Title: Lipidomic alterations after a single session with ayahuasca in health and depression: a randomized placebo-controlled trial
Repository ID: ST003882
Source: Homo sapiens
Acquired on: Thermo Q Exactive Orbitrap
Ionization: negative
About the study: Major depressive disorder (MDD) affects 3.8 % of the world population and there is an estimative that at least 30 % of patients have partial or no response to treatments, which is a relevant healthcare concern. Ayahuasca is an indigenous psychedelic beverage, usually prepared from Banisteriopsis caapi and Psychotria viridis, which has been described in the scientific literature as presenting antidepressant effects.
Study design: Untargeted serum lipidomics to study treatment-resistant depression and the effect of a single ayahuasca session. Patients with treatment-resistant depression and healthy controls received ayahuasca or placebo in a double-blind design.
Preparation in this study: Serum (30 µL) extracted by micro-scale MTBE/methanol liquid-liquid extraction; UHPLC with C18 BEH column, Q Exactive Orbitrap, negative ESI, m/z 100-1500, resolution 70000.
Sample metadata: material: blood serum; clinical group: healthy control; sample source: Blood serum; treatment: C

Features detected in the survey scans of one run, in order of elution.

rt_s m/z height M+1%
227 223.798 8.1e4 -
227 387.202 6.8e4 -
227 361.259 4.2e5 -
227 348.875 2.5e5 -
228 146.972 1.4e5 -
228 241.144 9.8e4 -
229 141.011 2.6e5 -
229 255.124 7.2e4 -
230 375.166 7.5e4 -
230 201.015 7.4e4 -
230 236.953 1.4e5 -
230 140.972 1.2e5 -
230 187.134 1.0e5 -
230 468.836 7.7e4 -
230 127.996 6.9e4 -
230 231.087 6.9e4 -
230 396.876 6.5e4 -
231 336.894 1.3e5 -
231 293.945 8.0e4 -
231 300.080 7.8e4 -
232 286.951 7.3e4 -
232 229.045 6.5e4 -
233 186.114 8.6e4 -
233 414.872 8.6e4 -
233 147.970 6.7e4 -
234 351.221 3.4e5 -
234 366.886 3.2e5 -
234 337.236 2.7e5 28
234 413.222 1.3e5 -
235 334.897 3.3e5 -
235 141.012 2.3e5 -
235 494.828 9.6e4 -
235 122.033 8.8e4 -
236 249.150 7.8e4 -
236 381.032 6.9e4 -
236 130.992 2.2e5 -
237 216.919 1.2e5 -
237 444.863 9.8e4 -
237 178.963 8.8e4 -
237 345.155 7.1e4 -
237 309.032 6.9e4 -
237 149.009 6.4e4 -
238 654.808 9.0e4 -
238 512.838 7.9e4 -
238 212.928 7.4e4 -
238 272.923 6.9e4 -
238 116.929 7.7e4 -
239 332.884 8.8e4 -
240 396.146 8.4e4 -
240 169.017 7.4e4 -
240 274.879 6.9e4 -
242 330.902 6.6e4 -
242 157.994 6.4e4 -
243 157.036 7.2e4 -
244 426.853 8.2e4 -
244 375.202 7.4e4 -
245 410.162 8.4e4 -
245 169.123 6.4e4 -
246 424.856 1.4e5 -
247 125.900 1.4e5 -
247 300.080 7.9e4 -
247 534.820 7.0e4 -
247 329.160 1.0e5 -
248 223.134 7.3e4 -
248 401.218 7.3e4 -
248 216.985 6.7e4 -
249 141.062 1.3e5 -
249 259.119 6.9e4 -
249 572.805 1.0e5 -
249 358.951 9.3e4 -
249 343.037 8.1e4 -
249 418.967 7.6e4 -
250 141.011 2.6e5 -
250 316.925 9.0e4 -
250 259.155 7.3e4 -
251 211.931 9.7e4 -
251 254.907 7.6e4 -
251 301.077 7.5e4 -
251 114.936 7.4e4 -
251 431.835 7.0e4 -
252 251.148 7.8e4 -
252 270.252 6.4e4 -
252 140.973 1.1e5 -
252 235.921 7.5e4 -
253 375.166 8.7e4 -
253 376.891 7.4e4 -
253 376.943 7.4e4 -
253 217.020 7.1e4 -
253 331.176 6.5e4 -
254 149.061 8.5e4 -
254 211.098 7.6e4 -
254 314.873 7.3e4 -
255 149.009 6.9e4 -
255 189.979 6.7e4 -
255 568.947 6.4e4 -
255 123.056 7.3e4 -
256 125.900 1.1e5 -
257 257.103 9.7e4 -
258 140.972 1.3e5 -
258 169.936 6.6e4 -
258 494.828 7.8e4 -
258 206.980 6.7e4 -
259 371.170 7.7e4 -
259 223.028 7.1e4 -
259 364.255 6.8e4 -
260 146.972 1.3e5 -
260 521.237 1.1e5 -
260 439.237 9.8e4 -
260 213.113 6.9e4 -
260 377.236 2.9e5 25
260 418.913 7.8e4 -
261 141.011 2.7e5 -
261 363.252 2.2e5 -
261 470.286 1.7e5 -
261 256.919 1.6e5 -
261 229.144 7.8e4 -
261 127.996 7.5e4 -
261 165.041 7.3e4 -
261 320.997 7.0e4 -
261 534.820 6.7e4 -
261 376.944 6.6e4 -
262 280.974 2.4e5 -
262 406.936 1.1e5 -
262 223.798 7.5e4 -
262 334.992 6.9e4 -
263 361.187 6.5e4 -
263 111.020 6.4e4 -
263 131.061 7.5e4 -
265 141.062 1.2e5 -
265 490.250 7.3e4 -
265 255.124 7.0e4 -
265 300.912 6.7e4 -
266 146.972 1.3e5 -
266 654.807 8.2e4 -
266 217.021 6.6e4 -
266 410.162 7.8e4 -
266 285.207 7.1e4 -
267 216.916 1.3e5 -
267 319.033 7.8e4 -
267 544.286 6.9e4 -
268 471.282 7.6e4 -
269 116.080 7.6e4 -
269 171.066 6.8e4 -
269 414.872 6.7e4 -
269 188.972 6.6e4 -
269 194.940 6.6e4 -
270 475.255 6.9e4 -
270 548.258 6.6e4 -
271 146.961 1.2e5 -
271 300.262 7.6e4 -
271 229.108 7.3e4 -
272 145.087 8.4e4 -
272 343.037 8.0e4 -
272 448.846 7.2e4 -
272 146.972 1.2e5 -
272 483.262 8.8e4 -
272 318.037 8.4e4 -
272 444.863 7.2e4 -
273 217.108 7.8e4 -
273 117.056 7.3e4 -
273 127.076 6.8e4 -
273 253.144 6.7e4 -
274 357.192 1.0e5 -
274 512.838 7.2e4 -
274 470.885 6.9e4 -
275 287.150 7.1e4 -
275 225.149 6.6e4 -
275 387.202 7.0e4 -
275 131.061 7.0e4 -
276 127.040 1.2e5 -
276 327.254 6.9e4 -
277 301.077 6.8e4 -
277 431.228 8.9e4 -
277 329.160 8.7e4 -
277 389.076 8.4e4 -
277 259.119 7.5e4 -
277 169.123 6.8e4 -
278 113.061 1.1e5 -
278 111.020 7.7e4 -
278 157.994 7.5e4 -
279 490.250 9.1e4 -
280 816.576 2.2e5 -
280 189.980 8.0e4 -
280 100.934 7.4e4 -
280 274.962 7.3e4 -
280 520.281 7.0e4 -
280 156.951 6.9e4 -
280 568.947 6.4e4 -
280 381.032 6.8e4 -
280 183.139 6.5e4 -
281 255.124 7.5e4 -
282 146.971 1.4e5 -
282 167.071 7.4e4 -
282 253.144 6.4e4 -
283 817.579 1.1e5 -
283 178.963 9.5e4 -
283 215.165 8.4e4 -
283 254.907 7.2e4 -
283 256.958 6.5e4 -
283 217.020 6.8e4 -
